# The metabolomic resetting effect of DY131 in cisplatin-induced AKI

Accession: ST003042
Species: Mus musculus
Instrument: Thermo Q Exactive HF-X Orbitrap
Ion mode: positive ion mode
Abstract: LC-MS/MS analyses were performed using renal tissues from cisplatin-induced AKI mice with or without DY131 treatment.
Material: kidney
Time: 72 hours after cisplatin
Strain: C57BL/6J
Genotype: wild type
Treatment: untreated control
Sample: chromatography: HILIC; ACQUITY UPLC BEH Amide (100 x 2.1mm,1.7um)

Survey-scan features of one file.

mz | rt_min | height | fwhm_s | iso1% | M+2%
305.1 | 9.96 | 5.4e3 | 11 | - | -
237.2 | 9.97 | 1.0e5 | 22 | - | -
225.2 | 9.97 | 9.2e4 | 8 | - | -
297.2 | 9.97 | 1.2e4 | 14 | - | -
235.2 | 9.97 | 1.1e4 | 21 | - | -
262.2 | 9.97 | 1.1e4 | 12 | - | -
297.1 | 9.97 | 9.2e3 | 16 | - | -
194.2 | 9.99 | 1.9e5 | 79 | 14 | 7
328.2 | 9.99 | 7.2e4 | 85 | - | -
276.1 | 9.99 | 6.9e3 | 28 | - | -
199.2 | 10.00 | 3.6e4 | 42 | - | -
278.1 | 10.00 | 1.7e4 | 44 | - | -
253.2 | 10.00 | 1.6e4 | 33 | - | -
220.1 | 10.00 | 1.1e4 | 23 | - | -
83.1 | 10.02 | 3.3e5 | 109 | - | -
227.2 | 10.02 | 9.7e4 | 64 | - | -
179.1 | 10.02 | 2.3e4 | 31 | - | -
610.2 | 10.02 | 1.2e4 | 38 | - | -
238.2 | 10.04 | 3.4e4 | 21 | - | -
281.1 | 10.04 | 1.3e4 | 66 | - | -
663.4 | 10.04 | 1.1e4 | 11 | - | -
233.2 | 10.04 | 1.0e4 | 8 | - | -
219.2 | 10.04 | 9.8e3 | 13 | - | -
181.0 | 10.05 | 1.7e5 | 22 | - | -
315.1 | 10.05 | 1.2e4 | 6 | - | -
220.9 | 10.07 | 2.5e4 | 57 | - | -
242.2 | 10.07 | 2.0e4 | 24 | - | -
205.2 | 10.07 | 2.0e4 | 15 | - | -
192.1 | 10.07 | 8.5e3 | 40 | - | -
290.1 | 10.07 | 7.9e3 | 17 | - | -
298.9 | 10.07 | 5.0e3 | 5 | - | -
225.2 | 10.08 | 6.9e4 | 13 | - | -
177.1 | 10.08 | 6.5e4 | 32 | - | -
187.1 | 10.08 | 4.2e4 | 6 | - | -
288.1 | 10.08 | 3.3e4 | 60 | - | -
330.1 | 10.08 | 1.1e4 | 29 | - | -
538.2 | 10.08 | 6.4e3 | 20 | - | -
387.1 | 10.08 | 6.3e3 | 6 | - | -
256.3 | 10.10 | 2.6e5 | 13 | 21 | -
334.1 | 10.10 | 8.8e3 | 30 | - | -
